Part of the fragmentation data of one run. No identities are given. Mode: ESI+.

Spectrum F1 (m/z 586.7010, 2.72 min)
89.059   25%, 102.067   23%, 124.081   21%, 133.085   100%, 144.078   23%, 146.095   15%, 177.113   63%, 221.139   18%
584.653   17%, 584.986   24%

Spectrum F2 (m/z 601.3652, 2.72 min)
133.085   58%, 144.077   38%, 166.090   33%, 177.112   49%, 188.103   28%, 210.116   15%, 221.139   16%, 232.130   12%
599.330   100%, 599.662   91%

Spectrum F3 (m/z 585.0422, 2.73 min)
89.059   26%, 102.067   15%, 124.080   15%, 133.085   100%, 144.078   22%, 146.094   18%, 177.112   64%, 188.103   13%
221.139   19%, 393.211   12%

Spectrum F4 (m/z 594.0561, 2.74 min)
87.044   10%, 89.059   33%, 102.067   19%, 124.080   13%, 133.086   100%, 144.078   9%, 146.094   7%, 177.113   42%
221.139   12%, 283.176   7%

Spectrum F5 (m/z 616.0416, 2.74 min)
89.059   19%, 133.086   70%, 144.077   42%, 166.090   33%, 177.113   70%, 188.104   26%, 210.116   16%, 221.140   20%
614.004   80%, 614.338   100%

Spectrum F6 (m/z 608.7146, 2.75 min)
89.059   26%, 102.067   14%, 124.081   11%, 133.086   100%, 144.077   19%, 166.090   15%, 177.112   65%, 188.103   17%
221.139   17%, 283.176   14%

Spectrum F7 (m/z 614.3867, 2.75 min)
89.059   22%, 102.068   14%, 124.081   16%, 133.086   100%, 144.077   33%, 146.094   15%, 166.090   24%, 177.113   72%
188.104   19%, 221.139   21%

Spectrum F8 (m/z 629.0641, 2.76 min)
89.058   19%, 102.066   20%, 124.080   14%, 133.086   100%, 144.078   34%, 166.091   30%, 177.113   73%, 188.104   31%
210.117   17%, 221.140   28%

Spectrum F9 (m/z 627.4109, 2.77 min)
89.060   22%, 102.067   19%, 133.085   100%, 144.077   27%, 166.090   23%, 177.112   77%, 188.105   23%, 210.115   16%
221.139   22%, 624.035   43%

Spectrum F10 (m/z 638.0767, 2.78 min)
89.060   33%, 102.068   16%, 131.068   10%, 133.086   100%, 144.076   8%, 166.090   7%, 177.112   65%, 221.141   22%
239.151   9%, 283.176   14%

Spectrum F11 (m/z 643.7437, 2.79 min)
89.060   28%, 133.086   100%, 144.077   29%, 146.094   19%, 166.090   22%, 177.112   69%, 188.106   17%, 210.119   13%
221.138   25%, 283.177   21%

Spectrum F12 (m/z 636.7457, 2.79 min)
89.060   32%, 102.065   8%, 131.068   14%, 133.085   100%, 144.077   9%, 166.091   12%, 177.112   66%, 221.139   18%
239.145   8%, 283.176   12%

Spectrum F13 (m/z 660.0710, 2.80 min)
133.087   100%, 144.078   41%, 166.089   27%, 177.113   73%, 188.103   30%, 210.115   15%, 221.140   28%, 283.176   22%
658.034   24%, 658.368   27%

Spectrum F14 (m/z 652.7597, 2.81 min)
87.045   10%, 89.059   16%, 102.066   7%, 124.083   8%, 133.086   100%, 144.079   8%, 166.090   11%, 177.112   46%
221.140   16%, 283.174   10%

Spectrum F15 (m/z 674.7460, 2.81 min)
89.059   21%, 133.086   100%, 144.080   35%, 166.090   21%, 177.113   62%, 188.103   27%, 221.138   28%, 232.132   19%
283.181   14%, 673.042   14%

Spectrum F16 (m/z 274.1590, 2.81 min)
115.054   50%, 123.045   15%, 133.064   26%, 143.049   36%, 147.045   36%, 153.018   25%, 161.063   32%, 171.045   26%
189.056   100%, 190.059   32%

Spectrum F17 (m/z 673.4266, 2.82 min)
89.059   25%, 124.082   12%, 133.085   100%, 144.077   14%, 166.090   13%, 177.113   79%, 188.103   16%, 210.120   11%
221.139   22%, 283.177   25%

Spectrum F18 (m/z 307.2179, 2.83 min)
109.084   6%, 122.096   100%, 126.092   11%, 136.109   8%, 164.109   16%, 165.093   8%, 182.118   85%, 183.122   16%
247.180   33%, 248.186   6%

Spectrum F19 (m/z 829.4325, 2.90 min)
146.060   5%, 250.156   100%, 251.159   16%, 293.128   5%, 310.194   7%, 311.191   4%, 312.207   6%, 338.185   13%
356.197   10%, 474.199   4%

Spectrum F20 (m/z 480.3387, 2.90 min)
171.117   4%, 181.048   5%, 184.073   10%, 253.097   4%, 261.147   4%, 285.183   5%, 289.132   4%, 382.348   100%
383.352   27%, 384.348   4%

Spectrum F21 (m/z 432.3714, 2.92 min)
112.075   9%, 147.114   6%, 161.130   15%, 255.208   7%, 273.219   8%, 398.338   14%, 414.338   100%, 415.342   21%
416.351   56%, 417.356   9%

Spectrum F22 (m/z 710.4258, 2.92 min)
180.099   17%, 293.127   17%, 458.210   17%, 459.212   29%, 460.221   33%, 584.302   18%, 585.304   100%, 586.314   43%
622.014   12%, 708.381   41%

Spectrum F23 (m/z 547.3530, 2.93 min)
254.177   3%, 299.176   100%, 300.183   48%, 301.185   5%, 422.242   3%, 423.250   11%, 424.260   10%, 426.273   3%
494.010   3%, 545.339   6%

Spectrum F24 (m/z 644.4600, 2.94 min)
110.074   27%, 156.077   100%, 157.084   22%, 254.153   50%, 337.252   22%, 492.320   41%, 510.333   50%, 608.399   33%
626.420   96%, 627.420   57%

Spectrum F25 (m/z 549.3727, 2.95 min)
124.077   4%, 166.086   4%, 299.176   20%, 300.182   13%, 301.192   99%, 302.196   19%, 424.260   100%, 425.263   29%
426.276   84%, 427.280   25%

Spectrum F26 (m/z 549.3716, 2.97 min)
166.087   2%, 285.162   2%, 299.176   48%, 300.184   100%, 301.190   43%, 302.194   9%, 424.260   39%, 425.266   23%
426.274   25%, 427.277   7%

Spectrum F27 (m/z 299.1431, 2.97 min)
105.069   13%, 107.049   100%, 108.052   11%, 133.065   68%, 134.069   10%, 145.064   44%, 149.063   6%, 220.091   8%
245.096   7%, 248.084   6%

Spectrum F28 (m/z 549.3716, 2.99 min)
227.155   2%, 285.160   1%, 299.176   46%, 300.183   100%, 301.187   20%, 302.190   2%, 424.260   12%, 425.267   19%
426.271   5%, 427.275   1%

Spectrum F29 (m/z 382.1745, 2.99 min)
134.044   2%, 165.023   2%, 182.049   100%, 183.053   7%, 184.043   3%, 194.050   28%, 195.049   2%, 250.113   48%
251.114   6%, 252.110   1%

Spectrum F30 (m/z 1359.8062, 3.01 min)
187.149   20%, 203.180   20%, 235.134   30%, 391.299   26%, 435.289   22%, 437.306   100%, 438.309   32%, 453.301   30%
455.316   50%, 481.297   27%

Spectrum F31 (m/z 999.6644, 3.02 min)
187.148   35%, 201.163   39%, 235.134   53%, 391.301   43%, 435.291   26%, 437.306   100%, 438.310   31%, 453.299   32%
455.315   45%, 481.293   31%

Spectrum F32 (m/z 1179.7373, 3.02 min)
187.148   30%, 391.300   46%, 409.312   33%, 435.290   29%, 437.307   100%, 438.310   29%, 453.300   52%, 455.315   97%
456.321   28%, 481.297   58%

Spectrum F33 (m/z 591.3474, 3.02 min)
187.149   5%, 201.169   4%, 297.124   4%, 299.140   45%, 300.142   13%, 464.217   14%, 465.223   8%, 466.235   100%
467.238   33%, 468.238   5%

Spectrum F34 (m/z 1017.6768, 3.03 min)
187.148   51%, 201.164   41%, 391.299   50%, 409.311   37%, 419.295   30%, 435.293   35%, 437.305   100%, 453.300   44%
455.318   84%, 481.295   41%

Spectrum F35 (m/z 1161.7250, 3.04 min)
187.148   43%, 201.165   30%, 259.168   27%, 391.302   34%, 435.288   42%, 437.305   100%, 438.309   28%, 453.303   54%
455.313   86%, 481.297   48%

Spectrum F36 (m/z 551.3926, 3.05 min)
126.090   4%, 180.101   3%, 299.177   11%, 300.184   26%, 301.192   64%, 302.194   14%, 426.276   100%, 427.279   26%
428.284   3%, 549.349   4%

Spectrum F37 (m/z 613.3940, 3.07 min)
126.088   3%, 145.100   4%, 147.045   4%, 180.101   100%, 181.103   11%, 273.226   18%, 274.226   7%, 304.074   4%
305.184   6%, 449.269   4%

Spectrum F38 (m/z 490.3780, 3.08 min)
161.131   20%, 255.212   24%, 273.222   56%, 274.225   10%, 383.296   30%, 384.298   8%, 412.325   31%, 430.332   100%
431.336   33%, 472.342   18%

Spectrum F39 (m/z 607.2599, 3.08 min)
150.090   3%, 168.102   12%, 180.101   7%, 293.189   6%, 301.154   3%, 315.051   100%, 316.055   16%, 317.056   2%
480.131   6%, 607.251   2%

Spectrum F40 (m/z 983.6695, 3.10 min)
187.149   37%, 189.163   26%, 201.164   37%, 203.180   24%, 391.301   50%, 419.293   46%, 437.307   100%, 439.322   42%
455.324   34%, 465.303   28%

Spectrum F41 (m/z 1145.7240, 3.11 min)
155.073   17%, 187.149   29%, 235.135   17%, 391.302   32%, 409.307   17%, 419.290   32%, 437.305   100%, 438.300   25%
455.319   48%, 465.296   21%

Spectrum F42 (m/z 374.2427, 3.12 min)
206.086   6%, 220.099   13%, 221.108   31%, 222.107   6%, 234.113   2%, 235.124   50%, 236.127   6%, 249.138   57%
250.147   100%, 251.149   15%

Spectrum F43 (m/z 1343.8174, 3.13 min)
155.070   25%, 201.165   23%, 203.178   25%, 391.303   42%, 419.296   35%, 437.306   100%, 438.306   25%, 439.315   25%
455.316   67%, 483.315   34%

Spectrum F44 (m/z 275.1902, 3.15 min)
105.070   21%, 107.071   14%, 117.070   13%, 122.095   17%, 135.069   17%, 150.092   100%, 191.085   46%, 205.101   22%
218.108   20%, 233.135   19%

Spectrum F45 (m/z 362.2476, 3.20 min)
123.043   10%, 156.076   15%, 168.139   7%, 243.091   25%, 244.089   9%, 332.129   7%, 339.212   8%, 345.130   7%
359.142   7%, 360.151   100%

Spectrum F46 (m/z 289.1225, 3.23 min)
123.044   12%, 133.062   21%, 151.037   100%, 187.074   19%, 188.080   16%, 200.083   8%, 243.092   8%, 244.096   46%
245.098   13%, 261.136   12%

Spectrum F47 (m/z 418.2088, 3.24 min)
130.065   25%, 131.068   2%, 145.099   2%, 243.089   4%, 244.096   100%, 245.099   15%, 274.107   2%, 287.116   2%
289.130   46%, 290.133   9%

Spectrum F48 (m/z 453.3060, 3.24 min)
147.117   33%, 159.089   29%, 159.114   31%, 199.148   52%, 244.095   41%, 351.254   40%, 381.313   31%, 393.260   100%
394.280   34%, 451.264   34%

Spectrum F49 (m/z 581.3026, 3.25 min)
220.055   76%, 243.033   71%, 372.219   67%, 379.031   77%, 394.185   74%, 530.362   71%, 539.258   100%, 540.261   94%
541.321   79%, 579.252   79%

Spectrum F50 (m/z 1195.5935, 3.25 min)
141.055   11%, 145.050   9%, 155.068   18%, 163.066   10%, 199.099   9%, 295.101   23%, 331.229   8%, 445.295   100%
446.299   32%, 607.348   33%

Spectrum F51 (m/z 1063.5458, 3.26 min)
145.049   8%, 163.061   11%, 295.103   9%, 325.114   10%, 331.227   11%, 427.285   11%, 445.294   100%, 446.298   27%
447.302   5%, 607.346   13%

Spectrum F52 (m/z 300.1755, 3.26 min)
103.054   8%, 131.049   10%, 138.089   8%, 141.070   67%, 142.073   12%, 169.065   100%, 170.068   12%, 187.075   14%
197.059   31%, 215.071   26%

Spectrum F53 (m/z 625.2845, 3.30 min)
393.973   3%, 413.979   3%, 455.987   3%, 475.996   3%, 477.989   6%, 540.007   15%, 541.009   4%, 558.018   4%
622.029   100%, 623.031   34%

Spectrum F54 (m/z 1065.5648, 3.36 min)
115.038   12%, 145.049   13%, 163.060   30%, 295.102   17%, 315.231   11%, 325.111   15%, 429.306   14%, 447.310   100%
448.314   20%, 609.365   26%

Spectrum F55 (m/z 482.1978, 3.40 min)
258.141   100%, 259.145   39%, 270.141   49%, 272.158   51%, 300.151   76%, 314.165   32%, 404.201   36%, 421.210   28%
422.154   36%, 463.221   29%

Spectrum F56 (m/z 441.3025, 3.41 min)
109.103   62%, 129.067   49%, 151.076   100%, 157.101   48%, 159.120   76%, 175.145   56%, 202.100   55%, 209.132   60%
286.188   71%, 341.062   67%

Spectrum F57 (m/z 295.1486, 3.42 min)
91.053   6%, 107.048   100%, 108.052   10%, 121.064   80%, 147.082   22%, 148.079   6%, 149.062   9%, 171.078   8%
173.060   25%, 174.066   6%

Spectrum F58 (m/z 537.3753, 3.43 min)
110.072   32%, 144.099   11%, 156.076   100%, 337.255   17%, 492.325   45%, 493.326   16%, 510.333   38%, 528.348   14%
529.350   11%, 535.372   9%

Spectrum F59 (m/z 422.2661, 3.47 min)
130.065   48%, 131.068   8%, 166.087   29%, 180.102   19%, 185.108   12%, 199.122   9%, 255.151   50%, 295.145   100%
296.149   25%, 297.160   16%

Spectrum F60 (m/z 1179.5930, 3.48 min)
155.071   24%, 163.059   17%, 295.104   27%, 296.106   13%, 325.114   13%, 411.293   16%, 429.303   100%, 430.304   20%
591.356   81%, 592.367   14%

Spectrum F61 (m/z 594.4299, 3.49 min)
84.079   13%, 107.086   20%, 121.100   9%, 135.116   12%, 144.101   40%, 147.117   10%, 288.147   10%, 304.140   45%
306.156   100%, 307.159   22%

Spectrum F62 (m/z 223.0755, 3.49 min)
169.036   22%, 171.013   10%, 191.000   42%, 192.000   12%, 198.990   13%, 207.033   69%, 208.036   22%, 209.014   100%
210.013   10%, 211.011   9%

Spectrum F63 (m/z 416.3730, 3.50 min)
147.117   11%, 159.117   12%, 161.133   81%, 162.137   11%, 255.212   61%, 256.215   13%, 273.223   100%, 274.226   13%
398.343   81%, 399.346   20%

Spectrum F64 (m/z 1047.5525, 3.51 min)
145.051   9%, 163.059   9%, 297.221   11%, 315.232   21%, 325.114   6%, 411.289   21%, 429.300   100%, 430.303   30%
591.354   27%, 592.354   12%

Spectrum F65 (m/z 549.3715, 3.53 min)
245.164   10%, 257.163   29%, 285.160   18%, 299.179   33%, 300.184   78%, 301.188   25%, 424.259   100%, 425.263   30%
426.265   13%, 547.359   15%

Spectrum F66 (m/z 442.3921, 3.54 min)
121.099   27%, 130.066   18%, 133.063   26%, 133.102   20%, 135.116   23%, 149.095   19%, 202.084   100%, 266.287   18%
315.167   53%, 425.272   26%

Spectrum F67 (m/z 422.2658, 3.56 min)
108.080   6%, 130.065   100%, 131.068   8%, 150.091   5%, 168.102   41%, 169.106   3%, 180.102   32%, 181.105   3%
286.027   4%, 293.187   6%

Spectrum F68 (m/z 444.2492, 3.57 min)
107.051   11%, 130.069   13%, 148.073   20%, 202.085   91%, 203.084   16%, 266.282   21%, 315.171   100%, 316.174   12%
319.136   12%, 442.371   49%

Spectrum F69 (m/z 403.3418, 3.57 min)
145.100   64%, 159.117   58%, 213.164   51%, 215.179   55%, 227.180   37%, 253.193   61%, 385.309   100%, 386.315   40%
400.354   41%, 401.361   81%

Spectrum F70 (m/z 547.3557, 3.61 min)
255.150   49%, 256.153   6%, 257.162   3%, 271.144   3%, 362.224   4%, 363.225   2%, 422.245   100%, 423.248   28%
424.252   5%, 545.344   2%

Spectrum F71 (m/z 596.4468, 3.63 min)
84.080   17%, 109.102   9%, 137.131   14%, 144.102   29%, 163.148   9%, 180.101   11%, 304.142   45%, 306.154   100%
307.162   15%, 470.261   11%

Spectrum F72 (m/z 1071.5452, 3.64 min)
141.059   71%, 155.075   100%, 177.057   48%, 199.101   48%, 213.110   63%, 217.105   47%, 219.061   43%, 235.119   80%
371.183   40%, 622.031   46%

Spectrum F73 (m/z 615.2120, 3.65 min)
95.086   6%, 121.087   7%, 180.102   100%, 181.102   10%, 239.137   5%, 251.131   4%, 337.216   5%, 556.167   29%
557.172   9%, 583.259   4%

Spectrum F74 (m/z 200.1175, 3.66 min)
106.065   17%, 107.073   19%, 108.041   10%, 109.052   100%, 110.056   4%, 167.075   4%, 183.078   4%, 185.083   6%
186.086   4%, 198.091   4%

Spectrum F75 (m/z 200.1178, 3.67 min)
106.064   15%, 107.071   11%, 108.044   15%, 109.052   100%, 110.056   10%, 167.076   5%, 182.096   3%, 183.079   3%
185.086   9%, 198.093   4%

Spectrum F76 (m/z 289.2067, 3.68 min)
199.087   57%, 213.102   66%, 214.115   21%, 227.117   19%, 228.126   86%, 229.132   20%, 243.151   100%, 257.164   34%
258.172   77%, 259.144   32%

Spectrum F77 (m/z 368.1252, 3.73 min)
199.110   100%, 205.081   63%, 215.065   93%, 260.120   30%, 288.115   43%, 308.086   50%, 316.107   25%, 334.118   49%
350.095   93%, 351.099   28%

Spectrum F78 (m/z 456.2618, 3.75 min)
147.081   28%, 149.097   28%, 159.081   21%, 161.096   26%, 165.091   22%, 187.113   37%, 189.127   9%, 285.185   24%
303.196   100%, 304.198   20%

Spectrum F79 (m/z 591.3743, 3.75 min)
85.027   11%, 130.087   21%, 132.011   21%, 144.102   71%, 180.100   15%, 204.096   12%, 204.124   60%, 388.232   69%
464.136   100%, 465.138   33%

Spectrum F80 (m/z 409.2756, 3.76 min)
145.049   30%, 157.075   31%, 159.119   41%, 173.094   46%, 243.097   30%, 272.104   100%, 331.674   36%, 339.220   91%
351.221   38%, 407.279   31%

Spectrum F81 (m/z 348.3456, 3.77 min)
117.066   9%, 119.085   100%, 135.116   7%, 149.075   9%, 158.056   8%, 175.088   9%, 217.095   7%, 221.091   9%
228.234   17%, 231.104   21%

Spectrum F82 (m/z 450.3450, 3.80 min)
159.115   17%, 161.130   27%, 201.164   19%, 213.165   46%, 227.180   26%, 241.195   18%, 253.197   18%, 289.218   54%
290.217   16%, 399.326   100%

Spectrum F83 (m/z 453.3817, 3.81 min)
145.102   29%, 159.117   29%, 187.149   20%, 199.150   26%, 213.165   35%, 241.195   22%, 255.212   42%, 263.081   79%
399.327   100%, 400.331   31%

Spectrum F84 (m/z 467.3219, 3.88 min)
149.129   17%, 175.146   16%, 180.099   18%, 255.215   25%, 258.141   26%, 300.152   17%, 365.268   100%, 366.271   23%
389.265   69%, 407.282   54%

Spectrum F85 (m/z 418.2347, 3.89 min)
130.065   100%, 131.070   8%, 229.134   32%, 230.138   8%, 271.147   6%, 285.119   5%, 289.154   47%, 290.160   10%
301.158   26%, 302.160   10%

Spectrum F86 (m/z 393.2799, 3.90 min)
95.084   28%, 143.085   22%, 149.133   26%, 157.103   23%, 187.149   26%, 199.150   30%, 213.165   27%, 215.180   100%
309.256   25%, 355.263   28%

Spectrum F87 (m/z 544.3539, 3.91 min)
199.147   31%, 209.132   30%, 213.165   26%, 227.145   47%, 236.092   51%, 319.244   42%, 337.254   81%, 338.260   28%
490.295   100%, 491.299   38%

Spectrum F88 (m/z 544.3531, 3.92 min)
162.113   83%, 199.149   29%, 209.136   42%, 213.164   41%, 227.145   48%, 236.093   70%, 319.243   46%, 337.253   100%
490.295   92%, 491.299   32%

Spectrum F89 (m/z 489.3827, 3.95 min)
161.134   22%, 175.148   21%, 177.163   38%, 187.148   46%, 189.164   63%, 201.164   69%, 203.178   21%, 205.159   100%
219.176   60%, 407.332   58%

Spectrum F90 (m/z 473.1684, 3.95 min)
161.136   50%, 175.149   50%, 177.162   29%, 187.150   44%, 189.161   80%, 201.164   55%, 203.181   46%, 205.159   89%
361.138   100%, 407.327   35%

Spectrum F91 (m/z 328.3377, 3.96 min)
112.077   51%, 123.043   100%, 170.155   27%, 175.037   48%, 177.090   30%, 186.224   40%, 187.226   29%, 188.163   90%
243.064   34%, 266.288   26%

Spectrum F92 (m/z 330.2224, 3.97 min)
112.076   17%, 123.043   32%, 129.070   22%, 131.049   18%, 151.039   11%, 175.038   17%, 183.086   11%, 185.060   14%
266.284   18%, 328.320   100%

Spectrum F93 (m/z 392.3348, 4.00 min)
147.118   71%, 161.133   76%, 187.146   48%, 199.149   45%, 201.164   65%, 213.166   49%, 215.179   66%, 309.259   100%
327.270   76%, 355.262   57%

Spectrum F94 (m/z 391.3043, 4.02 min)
145.101   53%, 147.117   90%, 161.133   65%, 199.148   63%, 201.164   81%, 213.165   72%, 215.181   100%, 309.258   91%
327.268   67%, 355.263   95%

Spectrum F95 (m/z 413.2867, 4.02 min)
107.085   32%, 133.100   34%, 147.118   39%, 159.118   37%, 175.113   34%, 234.223   83%, 241.192   30%, 252.232   53%
285.187   100%, 334.276   30%

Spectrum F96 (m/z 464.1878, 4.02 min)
151.075   100%, 152.081   29%, 191.106   55%, 195.136   28%, 257.131   28%, 270.139   39%, 291.103   38%, 365.265   33%
386.190   30%, 389.271   39%

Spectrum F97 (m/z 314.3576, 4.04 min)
95.086   13%, 156.176   12%, 157.107   9%, 174.184   59%, 186.221   100%, 199.147   15%, 215.140   8%, 229.167   9%
271.205   9%, 312.229   10%

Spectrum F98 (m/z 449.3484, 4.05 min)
145.100   12%, 147.117   16%, 159.117   11%, 173.133   9%, 253.195   44%, 269.191   14%, 271.207   100%, 272.210   19%
289.217   49%, 413.306   9%

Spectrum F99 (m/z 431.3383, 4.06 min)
133.065   99%, 147.116   24%, 159.117   23%, 173.134   21%, 253.196   65%, 255.210   22%, 271.206   100%, 272.210   17%
281.229   19%, 289.216   37%

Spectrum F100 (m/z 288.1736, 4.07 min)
105.035   2%, 110.097   2%, 117.073   2%, 118.077   2%, 135.009   2%, 135.044   100%, 136.047   13%, 138.093   25%
199.034   2%, 216.997   2%

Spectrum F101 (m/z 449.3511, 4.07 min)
160.076   41%, 253.194   37%, 269.191   24%, 271.206   100%, 272.209   23%, 289.217   33%, 345.163   19%, 346.169   34%
389.223   36%, 429.299   23%

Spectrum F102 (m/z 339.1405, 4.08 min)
117.034   11%, 119.050   21%, 145.029   50%, 147.044   100%, 148.047   10%, 177.055   55%, 178.061   10%, 195.080   26%
223.075   26%, 255.102   12%

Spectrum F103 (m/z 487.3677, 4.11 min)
159.116   19%, 173.132   24%, 178.050   51%, 185.135   34%, 187.149   54%, 196.060   100%, 199.150   23%, 201.165   30%
203.142   21%, 472.304   54%

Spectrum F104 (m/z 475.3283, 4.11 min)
149.098   45%, 159.117   59%, 165.093   57%, 173.129   63%, 175.150   36%, 187.148   93%, 189.166   44%, 191.142   74%
201.165   100%, 213.170   33%

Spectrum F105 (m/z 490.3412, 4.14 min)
160.036   14%, 178.050   49%, 179.055   10%, 196.062   100%, 197.065   13%, 201.163   18%, 372.261   11%, 454.298   15%
472.305   71%, 473.311   12%

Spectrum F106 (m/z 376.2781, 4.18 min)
121.101   8%, 147.116   13%, 208.144   20%, 209.128   65%, 218.129   31%, 275.176   46%, 292.203   100%, 293.188   64%
302.187   89%, 303.192   15%

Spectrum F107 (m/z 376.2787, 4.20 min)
161.132   15%, 208.145   18%, 209.129   73%, 218.129   35%, 275.176   38%, 292.203   100%, 293.188   52%, 302.187   95%
303.190   19%, 357.279   18%

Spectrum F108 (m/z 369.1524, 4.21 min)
117.033   12%, 145.029   65%, 146.033   8%, 149.059   9%, 161.060   14%, 177.055   100%, 178.059   11%, 225.092   9%
253.087   21%, 285.113   14%

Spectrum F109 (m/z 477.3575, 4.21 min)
141.066   100%, 142.068   4%, 147.116   3%, 149.095   5%, 151.076   3%, 413.238   3%, 417.313   15%, 418.319   4%
431.249   7%, 475.305   6%

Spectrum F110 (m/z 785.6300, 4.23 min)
135.119   5%, 161.134   6%, 223.166   4%, 247.169   4%, 339.270   19%, 357.280   100%, 358.284   20%, 375.290   7%
391.117   11%, 415.282   30%

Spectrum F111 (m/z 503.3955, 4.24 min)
95.085   38%, 100.075   52%, 149.097   40%, 180.065   39%, 191.155   40%, 201.167   42%, 223.091   37%, 227.179   46%
297.086   40%, 501.365   100%

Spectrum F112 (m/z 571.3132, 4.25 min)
135.045   4%, 143.049   1%, 171.040   3%, 173.062   2%, 201.055   50%, 202.059   6%, 286.094   2%, 286.146   100%
287.147   15%, 288.154   2%

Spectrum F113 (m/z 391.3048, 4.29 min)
145.101   70%, 149.133   21%, 199.148   36%, 201.164   24%, 213.164   22%, 215.180   28%, 309.258   100%, 310.262   22%
337.254   19%, 355.264   45%

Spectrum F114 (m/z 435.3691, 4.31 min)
109.099   48%, 145.099   44%, 159.117   46%, 161.132   50%, 175.148   45%, 213.165   46%, 375.250   51%, 381.318   53%
399.325   100%, 433.255   67%

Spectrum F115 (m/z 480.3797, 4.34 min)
145.101   36%, 149.095   100%, 149.130   29%, 184.075   21%, 189.127   90%, 199.150   19%, 206.104   52%, 309.256   93%
337.256   31%, 355.268   39%

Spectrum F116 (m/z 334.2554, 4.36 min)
86.093   35%, 107.049   9%, 123.043   100%, 124.049   12%, 137.058   8%, 140.108   11%, 224.202   16%, 225.208   8%
278.254   13%, 316.231   10%

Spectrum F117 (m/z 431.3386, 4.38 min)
145.101   42%, 169.102   34%, 225.167   32%, 251.180   34%, 269.189   51%, 287.202   48%, 360.122   31%, 377.280   44%
395.293   100%, 413.304   32%

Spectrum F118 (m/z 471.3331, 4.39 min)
146.103   40%, 147.116   78%, 149.134   36%, 159.117   47%, 175.147   43%, 178.048   50%, 184.075   83%, 196.061   100%
435.264   60%, 445.239   35%

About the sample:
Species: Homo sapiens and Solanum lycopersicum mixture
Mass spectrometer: maXis
Extract: 70/30 methanol/water, SPE Oasis HLB
Serum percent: 0
Material: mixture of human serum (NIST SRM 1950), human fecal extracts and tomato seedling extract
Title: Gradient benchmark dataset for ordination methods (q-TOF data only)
